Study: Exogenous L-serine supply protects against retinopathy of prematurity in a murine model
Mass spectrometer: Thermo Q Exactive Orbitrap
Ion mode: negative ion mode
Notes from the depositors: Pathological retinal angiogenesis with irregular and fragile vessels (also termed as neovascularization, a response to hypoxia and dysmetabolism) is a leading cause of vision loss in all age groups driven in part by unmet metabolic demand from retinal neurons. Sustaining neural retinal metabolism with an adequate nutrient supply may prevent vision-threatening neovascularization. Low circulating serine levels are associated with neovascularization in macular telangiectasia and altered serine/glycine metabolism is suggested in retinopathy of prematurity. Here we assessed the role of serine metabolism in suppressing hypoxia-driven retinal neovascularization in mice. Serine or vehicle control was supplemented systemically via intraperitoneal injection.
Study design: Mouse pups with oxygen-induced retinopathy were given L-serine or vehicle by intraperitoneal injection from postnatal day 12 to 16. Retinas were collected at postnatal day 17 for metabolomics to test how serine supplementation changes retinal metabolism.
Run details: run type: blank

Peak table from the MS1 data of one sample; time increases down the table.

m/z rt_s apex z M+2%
227.0926 128 1.3e4 - -
162.0532 128 1.2e4 - -
124.0138 128 1.1e4 - -
238.0723 128 1.1e4 - -
224.0565 128 8.2e3 - -
258.9201 129 1.6e4 - -
185.0649 129 1.0e4 - -
263.1042 129 9.9e3 - -
85.0395 130 1.8e4 - -
258.1099 130 1.7e4 - -
311.2947 130 1.7e4 - -
93.0194 130 1.6e4 - -
72.9918 130 1.6e4 - -
85.0031 130 1.5e4 - -
91.0128 130 1.3e4 - -
92.0129 130 1.3e4 - -
172.0865 130 1.2e4 - -
168.0401 130 1.1e4 - -
257.0781 130 9.3e3 - -
235.0726 131 1.4e4 - -
96.0442 133 2.3e4 - -
258.0985 133 1.8e4 - -
238.1087 133 1.6e4 - -
132.0300 133 1.4e4 - -
97.0507 133 1.3e4 - -
291.1102 133 1.3e4 - -
184.0695 133 1.3e4 - -
255.1580 133 1.1e4 - -
108.0270 133 1.1e4 - -
161.0535 133 1.0e4 - -
167.0350 133 9.3e3 - -
165.0655 133 8.3e3 - -
137.0535 134 3.1e4 - -
178.0972 134 1.5e4 - -
121.0030 134 1.5e4 - -
573.9225 134 1.3e4 - -
128.0339 134 1.3e4 - -
211.0805 134 1.3e4 - -
108.0463 134 1.2e4 - -
125.0455 134 1.2e4 - -
271.1303 134 1.2e4 - -
145.0189 134 9.7e3 - -
134.0104 134 8.1e3 - -
97.0032 135 1.5e4 - -
119.0387 135 1.3e4 - -
107.0617 135 1.1e4 - -
157.2759 135 1.1e4 - -
194.0559 135 1.1e4 - -
74.0235 137 1.9e4 - -
323.1674 137 1.4e4 - -
88.4680 137 1.3e4 - -
293.1257 137 1.2e4 - -
233.9835 137 1.1e4 - -
76.9565 137 1.1e4 - -
139.0692 138 1.1e4 - -
186.0851 138 1.1e4 - -
103.0387 138 9.7e3 - -
217.0912 141 1.8e4 - -
158.0583 142 1.5e4 - -
226.0915 142 1.3e4 - -
183.0299 142 1.1e4 - -
153.0291 143 1.3e4 - -
194.0920 143 1.1e4 - -
156.0302 143 9.8e3 - -
119.0390 145 1.3e4 - -
273.1096 145 1.2e4 - -
134.8636 145 1.1e4 - -
280.0942 145 1.1e4 - -
187.1707 145 9.4e3 - -
106.0034 147 9.8e3 - -
573.8958 149 1.3e4 - -
157.0586 149 1.2e4 - -
86.0316 149 1.1e4 - -
73.0282 150 1.8e4 - -
143.0474 150 1.3e4 - -
313.1745 150 1.0e4 - -
94.9629 151 3.2e4 - -
84.4675 151 2.4e4 - -
513.1638 151 2.0e4 - -
157.2746 151 1.9e4 - -
327.1897 151 1.8e4 - -
83.0104 151 1.8e4 - -
221.7934 151 1.7e4 - -
204.0514 151 1.4e4 - -
629.0965 151 1.3e4 - -
119.0389 151 1.3e4 - -
196.9707 151 1.2e4 - -
242.1149 151 1.2e4 - -
279.5995 151 1.0e4 - -
67.0289 152 4.4e4 - -
180.0764 152 4.0e4 - -
187.0805 152 3.9e4 - -
109.0598 152 1.9e4 - -
111.0380 152 1.9e4 - -
91.0445 152 1.7e4 - -
235.0727 152 1.7e4 - -
203.0755 152 1.7e4 - -
132.0828 152 1.6e4 - -
221.1033 152 1.6e4 - -
265.1198 152 1.5e4 - -
232.1193 152 1.4e4 - -
150.0488 152 1.4e4 - -
188.0645 152 1.3e4 - -
89.0232 152 1.3e4 - -
256.1194 152 1.3e4 - -
145.0822 152 1.2e4 - -
245.0782 152 1.1e4 - -
162.0490 152 1.1e4 - -
109.0192 152 1.1e4 - -
283.3496 152 8.8e3 - -
229.1085 152 8.7e3 - -
129.0444 154 3.1e4 - -
173.0568 154 2.3e4 - -
83.0376 154 2.2e4 - -
281.1146 154 2.1e4 - -
160.0866 154 1.8e4 - -
78.3659 154 1.8e4 - -
239.0677 154 1.8e4 - -
202.1085 154 1.7e4 - -
83.0432 154 1.6e4 - -
110.0710 154 1.5e4 - -
201.0962 154 1.5e4 - -
227.0926 154 1.4e4 - -
279.1103 154 1.3e4 - -
162.0533 154 1.3e4 - -
132.0305 154 1.3e4 - -
69.9003 154 1.2e4 - -
236.0931 154 1.2e4 - -
139.0692 154 1.1e4 - -
219.0988 154 1.1e4 - -
204.0766 154 1.1e4 - -
131.0620 154 9.4e3 - -
208.0826 154 9.0e3 - -
162.0852 154 8.5e3 - -
211.0805 155 1.9e4 - -
143.0811 155 1.4e4 - -
276.0993 155 1.3e4 - -
244.0941 155 1.2e4 - -
293.1260 155 1.2e4 - -
153.0768 155 1.1e4 - -
205.0911 155 9.5e3 - -
242.0785 155 9.4e3 - -
94.9959 156 4.3e4 - -
135.9437 156 1.6e4 - -
119.0390 156 1.3e4 - -
197.9925 156 1.3e4 - -
462.1964 156 1.1e4 - -
210.9126 158 1.9e4 - -
267.2319 158 1.4e4 - -
124.0059 158 1.4e4 - -
255.3057 158 1.2e4 - -
206.1035 159 1.1e4 - -
84.0207 161 1.0e4 - -
172.0866 161 9.6e3 - -
137.0261 162 1.2e4 - -
130.0271 162 1.1e4 - -
108.0271 162 9.1e3 - -
109.0599 163 1.2e4 - -
156.0301 163 1.1e4 - -
92.0129 163 9.6e3 - -
209.0568 165 1.1e4 - -
258.1098 165 1.0e4 - -
100.6553 165 1.0e4 - -
629.0928 165 9.4e3 - -
107.0554 166 3.8e4 - -
88.4675 166 1.3e4 - -
158.0584 166 1.2e4 - -
299.1479 166 1.2e4 - -
309.1730 167 3.9e4 - -
278.1786 167 3.5e4 - -
316.0245 167 2.9e4 - -
353.1994 167 2.3e4 - -
291.1990 167 2.1e4 - -
221.7952 167 1.9e4 - -
293.1782 167 1.8e4 - -
69.9001 167 1.8e4 - -
82.9529 167 1.7e4 - -
462.1910 167 1.6e4 - -
256.9600 167 1.5e4 - -
323.1678 167 1.5e4 - -
73.0282 167 1.5e4 - -
255.1581 167 1.4e4 - -
125.0536 167 1.3e4 - -
91.0128 167 1.3e4 - -
76.9565 167 1.3e4 - -
115.5485 167 1.1e4 - -
102.0085 167 1.0e4 - -
186.0852 167 1.0e4 - -
187.1703 167 1.0e4 - -
283.1772 167 9.8e3 - -
143.0474 169 1.1e4 - -
94.9964 170 2.9e4 - -
233.1536 170 2.2e4 - -
183.0102 170 1.4e4 - -
83.0378 171 1.5e4 - -
188.0645 171 1.1e4 - -
215.9693 173 3.8e4 - -
301.2164 174 2.5e4 - -
297.2425 174 2.3e4 - -
355.1671 176 3.9e4 - -
